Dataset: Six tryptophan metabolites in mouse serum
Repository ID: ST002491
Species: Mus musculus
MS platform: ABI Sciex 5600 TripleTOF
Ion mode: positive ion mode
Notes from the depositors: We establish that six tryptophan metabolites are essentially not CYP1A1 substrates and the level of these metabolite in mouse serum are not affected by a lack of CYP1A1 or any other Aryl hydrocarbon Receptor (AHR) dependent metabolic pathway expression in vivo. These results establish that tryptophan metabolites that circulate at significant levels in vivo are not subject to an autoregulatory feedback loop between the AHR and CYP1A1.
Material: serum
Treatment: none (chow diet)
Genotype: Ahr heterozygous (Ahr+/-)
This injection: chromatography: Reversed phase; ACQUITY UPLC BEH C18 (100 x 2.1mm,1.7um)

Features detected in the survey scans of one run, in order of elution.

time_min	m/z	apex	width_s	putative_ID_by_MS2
0.87	110.008	7.6e3	10
0.95	226.951	3.5e4	8
0.95	158.963	9.0e3	10
0.95	90.976	2.2e3	8
1.08	203.052	1.6e5	8
1.08	383.116	9.7e4	8
1.08	140.068	5.1e3	16
1.08	205.057	3.7e3	8
1.08	261.011	3.4e3	10
1.08	318.970	2.2e3	8
1.12	309.130	2.1e3	13
1.17	427.095	6.2e3	8
1.17	116.070	5.3e3	8
1.21	144.102	3.6e4	8
1.25	175.108	2.5e3	10
1.30	689.209	3.7e3	10
1.30	197.053	2.4e3	8
1.38	274.104	3.1e3	10
1.38	296.085	2.2e3	10
1.43	333.086	3.3e3	10
1.43	219.097	2.2e3	8
1.47	79.021	3.3e4	10
1.47	118.086	2.8e4	10
1.47	217.068	2.7e4	16
1.47	63.997	8.3e3	8
1.51	169.035	8.3e3	10
1.51	130.086	5.9e3	13
1.56	308.091	2.8e3	10
1.56	304.149	2.4e3	8
1.56	455.089	2.4e3	8
1.60	215.016	2.1e4	10
1.60	404.174	1.5e4	10
1.60	280.139	1.2e4	8
1.60	335.977	7.7e3	10
1.60	262.129	5.5e3	10
1.60	194.077	2.2e3	8
1.60	236.998	1.9e3	16
1.60	233.982	1.9e3	10
1.64	123.055	1.4e4	10
1.69	153.040	1.6e4	10
1.81	130.049	9.2e3	13
1.94	182.081	5.8e4	10
1.94	165.054	2.5e4	10
1.94	136.075	1.8e4	10
1.94	123.043	4.8e3	10
1.94	147.044	3.7e3	10
1.94	204.062	2.8e3	10
1.94	290.134	2.5e3	21
1.94	119.049	2.3e3	10
1.99	333.086	8.5e4	10
1.99	307.083	7.4e4	8
1.99	308.083	1.3e4	8
1.99	248.149	7.2e3	10
1.99	484.113	4.8e3	8
1.99	355.068	4.7e3	10
1.99	113.034	2.1e3	10
2.03	229.154	4.7e3	10
2.07	137.045	2.0e3	8
2.16	386.112	1.1e4	8
2.16	153.065	5.2e3	8
2.25	132.101	6.1e4	13	C6H14NO2+
2.25	86.096	2.0e4	18
2.25	339.176	1.8e3	10
2.33	276.144	9.8e3	10
2.33	221.092	2.5e3	10
2.33	316.136	1.8e3	10
2.38	294.155	1.8e4	13
2.51	173.078	7.6e3	8
2.59	340.160	2.4e3	10
2.81	265.079	3.4e3	8
2.81	127.050	2.0e3	8
2.85	279.100	3.5e3	10
2.89	247.128	2.7e3	8
3.02	121.083	8.9e3	8
3.02	311.124	6.1e3	10
3.02	103.054	4.6e3	8
3.02	131.048	3.2e3	8
3.07	166.086	6.0e4	8
3.07	120.080	5.0e4	8
3.15	373.161	1.8e3	13
3.24	328.139	6.4e3	8
3.24	310.128	2.9e3	10
3.28	262.086	7.2e3	10
3.37	334.133	4.6e3	10
3.37	225.073	2.6e3	8
3.41	130.086	4.9e3	10
3.46	217.104	2.1e4	8
3.54	187.094	3.0e3	10
3.63	232.154	6.0e4	10
3.84	367.150	5.2e3	10
3.93	188.070	1.7e5	10
3.93	205.097	1.1e5	10
3.93	159.091	5.3e3	8
3.93	146.060	4.8e3	16
3.93	227.079	4.0e3	10
3.93	144.080	4.0e3	10
3.93	118.065	2.8e3	10
3.93	132.080	2.7e3	10
4.32	261.131	1.1e4	13
4.32	275.110	5.4e3	8
4.32	284.207	3.6e3	8
4.32	239.148	1.9e3	13
4.49	195.081	9.3e3	10
4.58	227.089	4.5e4	8
4.58	169.086	1.4e4	8
4.58	231.120	1.1e4	8
4.58	151.075	8.8e3	8
4.58	123.080	7.1e3	8
4.58	187.096	4.4e3	8
4.58	245.099	4.2e3	8
4.58	258.018	1.8e3	8
4.66	213.073	5.7e3	10
4.66	173.080	2.6e3	16
4.75	295.129	9.9e3	8
4.88	213.073	1.9e3	13
4.92	305.157	1.8e4	8
4.92	328.233	4.2e3	8
4.97	319.136	5.9e3	10
5.01	338.087	6.8e3	8
5.10	246.170	6.4e3	10
5.10	202.047	2.6e3	8
5.14	316.213	2.0e4	10
5.18	275.147	2.0e4	10
5.18	253.105	1.9e3	16
5.22	289.126	5.5e3	13
5.22	144.102	3.6e3	8
5.22	171.112	2.8e3	16
5.22	125.107	2.4e3	8
5.22	211.094	1.9e3	10
5.40	599.949	4.6e4	8
5.44	349.184	8.5e3	8
5.48	255.088	5.5e3	8
5.48	245.136	3.7e3	10
5.48	209.079	2.7e3	10
5.61	227.089	2.0e4	10
5.61	187.097	1.0e4	10
5.61	289.139	1.9e3	16
5.70	319.173	2.4e4	10
5.74	333.152	4.6e3	10
5.79	227.089	6.8e3	10
5.83	393.209	1.5e4	16
5.83	187.096	2.8e3	13
5.87	209.078	2.8e4	8
5.87	123.080	4.1e3	8
5.87	169.085	2.7e3	10
5.87	141.091	2.4e3	8
5.96	271.114	3.4e3	10
6.00	289.162	7.0e3	10
6.04	285.131	1.8e4	8
6.04	227.127	6.4e3	10
6.04	245.137	2.5e3	13
6.13	820.866	3.2e5	8
6.13	363.199	1.6e4	8
6.13	843.350	7.7e3	10
6.17	377.178	5.8e3	10
6.17	227.088	1.9e3	13
6.17	415.254	1.7e3	18
6.35	307.079	3.4e3	10
6.39	197.078	1.1e4	16
6.39	283.115	1.9e3	10
6.43	333.188	8.9e3	10
6.48	407.224	1.7e4	10
6.48	430.300	2.4e3	10
6.61	241.104	2.7e4	8
6.61	201.112	1.6e4	8
6.61	447.090	2.2e3	8
6.65	188.070	3.9e3	10
6.69	260.186	8.3e3	13
6.78	451.251	1.1e4	10
6.78	201.112	6.9e3	13
6.78	255.120	2.6e3	8
6.78	197.117	2.1e3	8
6.82	377.214	9.3e3	13
6.82	303.178	1.7e3	16
6.87	465.231	2.0e3	16
6.95	241.104	4.1e4	8
6.95	313.061	2.8e3	8
7.08	495.277	7.6e3	8
7.12	421.241	8.7e3	10
7.12	223.094	3.7e3	8
7.21	347.204	3.0e3	18
7.25	109.101	2.5e3	10
7.25	167.104	1.8e3	16
7.34	539.304	4.9e3	8
7.43	465.267	6.9e3	13
7.56	391.230	3.2e3	16
7.60	211.094	7.1e4	8
7.60	171.102	6.1e4	8
7.60	125.096	3.2e4	8
7.60	172.105	1.4e4	8
7.60	233.076	8.6e3	8
7.60	143.107	5.5e3	8
7.60	153.091	5.5e3	8
7.60	283.050	3.3e3	10
7.60	135.080	2.7e3	8
7.60	284.058	2.0e3	13
7.69	313.162	1.1e4	13
7.69	509.292	5.5e3	13
7.69	311.147	3.8e3	10
7.73	195.099	2.6e3	8
7.77	255.120	5.3e4	13
7.77	215.128	2.8e4	13
7.77	233.138	1.0e4	10
7.77	509.233	5.7e3	8
7.77	327.076	3.4e3	8
7.77	277.101	2.1e3	13
7.77	278.196	1.8e3	10
7.77	269.136	1.8e3	16
7.81	435.255	4.2e3	13
7.81	185.115	3.6e3	8
7.90	977.489	1.7e4	8
7.90	313.162	7.6e3	8
7.90	273.169	4.2e3	8
7.90	553.318	3.5e3	10
7.99	195.099	2.9e3	13
8.07	959.497	3.0e3	10
8.07	479.282	3.0e3	13
8.12	597.345	1.9e3	13
8.33	311.147	4.3e3	10
8.33	523.309	3.7e3	13
8.33	271.154	1.9e3	10
8.33	267.120	1.8e3	13
8.38	614.838	8.0e3	10
8.38	237.110	3.2e3	8
8.55	567.334	3.0e3	13
8.72	341.092	3.2e3	26
8.76	269.135	2.5e5	10
8.76	229.143	2.4e5	10
8.76	546.210	2.9e4	16
8.76	537.263	2.8e4	10
8.76	247.153	1.9e4	10
8.76	515.279	1.1e4	16
8.76	531.246	1.0e4	13
8.76	171.101	9.7e3	8
8.76	291.117	7.6e3	10
8.76	549.217	6.9e3	13
8.76	185.116	6.1e3	13
8.76	125.095	4.3e3	16
8.76	225.110	4.0e3	10
8.76	292.211	3.3e3	18
8.76	611.358	2.5e3	16
8.76	285.105	2.5e3	18
8.76	139.111	2.5e3	21
8.76	528.199	1.9e3	13
8.76	568.194	1.9e3	13
8.76	318.654	1.8e3	10
8.76	211.133	1.8e3	13
8.81	300.064	6.5e3	21
8.81	559.245	3.8e3	13
8.81	301.072	2.0e3	18
8.81	274.993	2.0e3	13
8.81	544.217	1.8e3	13
8.85	493.297	3.0e3	13
9.02	537.320	2.3e3	16
9.20	581.349	2.0e3	16
9.41	854.090	2.2e3	13
9.41	975.960	1.8e3	13
9.41	853.963	1.8e3	13
9.41	625.373	1.7e3	13
9.45	480.276	2.3e3	23
9.58	54.009	7.0e3	567
9.71	369.150	4.2e3	10
9.76	283.151	9.7e4	8
9.76	243.158	2.6e4	8
9.76	261.169	1.6e4	8
9.76	314.080	3.2e3	10
9.76	305.132	2.0e3	10
9.76	355.106	1.8e3	10
9.93	199.133	1.6e4	8
9.93	311.081	5.6e3	8
9.93	153.127	3.5e3	8
9.93	135.117	1.8e3	8
10.02	327.177	6.4e3	16
10.02	287.185	1.9e3	13
10.06	225.110	5.5e3	10
10.06	185.117	2.1e3	10
10.15	213.110	7.5e3	10
10.23	972.142	5.6e3	10
10.23	930.068	4.5e3	10
10.23	972.032	3.9e3	16
10.23	972.477	3.7e3	10
10.23	359.258	3.4e3	8
10.23	971.919	2.9e3	10
10.23	929.968	2.1e3	10
10.28	930.267	6.8e3	10
10.28	930.368	6.7e3	10
10.28	930.167	6.0e3	10
10.28	930.469	5.0e3	10
10.28	845.698	3.3e3	10
10.28	845.972	3.2e3	10
10.28	930.670	3.1e3	10
10.28	930.770	2.2e3	13
10.32	383.168	3.2e3	10
10.49	311.147	1.6e4	10
10.53	970.474	2.5e4	8
10.53	970.697	1.9e4	8
10.53	970.252	1.5e4	8
10.53	970.808	1.5e4	8
10.53	971.031	8.2e3	8
10.53	873.529	5.4e3	8
10.53	873.429	4.4e3	8
10.53	873.629	4.4e3	8
10.53	972.807	4.2e3	8
10.53	873.327	3.9e3	8
10.53	972.696	3.3e3	8
10.53	973.140	3.1e3	8
10.53	988.372	2.1e3	10
10.53	972.587	2.1e3	10
10.53	873.228	2.1e3	8
10.53	969.920	1.9e3	8
10.58	970.364	2.4e4	8
10.58	970.141	6.8e3	10
10.58	970.031	5.1e3	10
10.58	956.357	3.0e3	16
10.58	956.248	3.0e3	8
10.58	956.469	2.2e3	10
10.62	948.354	8.0e3	8
10.62	948.243	7.1e3	8
10.62	948.464	6.1e3	8
10.62	383.168	4.6e3	8
10.71	968.471	8.5e3	13
10.71	968.806	5.3e3	10
10.71	968.361	4.7e3	16
10.71	871.826	3.1e3	8
10.71	969.138	1.8e3	13
10.75	968.251	3.3e3	8
10.79	275.184	8.9e4	8
10.79	257.173	8.0e4	8
10.84	297.166	1.6e5	8
10.84	320.242	6.6e3	13
10.84	328.097	5.5e3	10
10.84	369.123	2.6e3	16
11.01	981.915	5.0e3	8
11.01	982.026	4.2e3	10
11.01	981.798	2.9e3	8
11.05	213.148	2.8e3	13
11.05	441.208	2.7e3	8
11.18	373.274	1.6e4	8
11.18	355.263	9.1e3	8
11.18	397.182	6.5e3	16
11.18	431.278	3.0e3	8
11.18	391.283	1.9e3	8
11.27	467.151	4.2e3	10
11.27	251.127	2.0e3	13
11.35	373.273	2.5e3	10
11.40	239.125	3.8e3	10
11.48	369.189	1.7e3	16
11.53	343.263	5.0e3	8
11.53	429.260	3.3e3	8
11.53	371.257	3.0e3	8
11.57	391.284	2.2e4	8
11.57	373.273	1.4e4	8
11.57	431.276	1.0e4	8
11.57	355.262	4.9e3	10
11.61	397.183	7.3e3	8
11.74	250.177	3.7e3	13
11.74	228.195	2.6e3	13
11.83	311.183	4.6e4	10
11.83	271.190	1.3e4	10
11.83	289.201	8.8e3	10
11.83	411.199	8.5e3	8
12.04	411.197	6.2e4	8
12.04	389.216	1.9e4	8
12.04	257.174	6.0e3	8
12.04	227.164	1.9e3	13
12.13	389.268	2.7e3	23
12.17	512.332	2.4e3	13
12.30	353.158	2.5e3	13
12.35	425.213	1.2e5	10
12.35	403.232	5.5e4	8
12.35	404.236	2.5e4	8
12.35	385.222	1.3e4	13
12.35	257.174	6.9e3	10
12.35	420.259	3.9e3	10
12.35	456.143	3.9e3	16
12.35	459.152	3.3e3	16
12.35	397.183	2.7e3	47
12.35	253.142	2.2e3	13
12.35	448.289	1.9e3	13
12.39	373.273	4.6e4	8
12.39	355.262	3.3e4	8
12.39	431.276	1.4e4	13
12.39	391.284	5.4e3	10
12.39	441.208	2.0e3	39
12.39	309.130	1.8e3	62
12.48	325.198	6.5e4	8
12.48	285.206	2.9e4	8
12.48	357.278	1.5e4	8
12.48	303.216	1.3e4	8
12.48	536.332	3.3e3	13
12.48	558.314	2.9e3	13
12.52	409.161	2.2e3	10
12.61	241.179	3.1e3	10
12.65	417.247	4.4e4	13
12.65	400.241	3.5e3	8
12.65	257.174	2.3e3	13
12.69	367.208	8.1e3	8
12.74	370.294	1.8e4	8
12.74	524.274	3.5e3	16
12.74	606.314	2.6e3	16
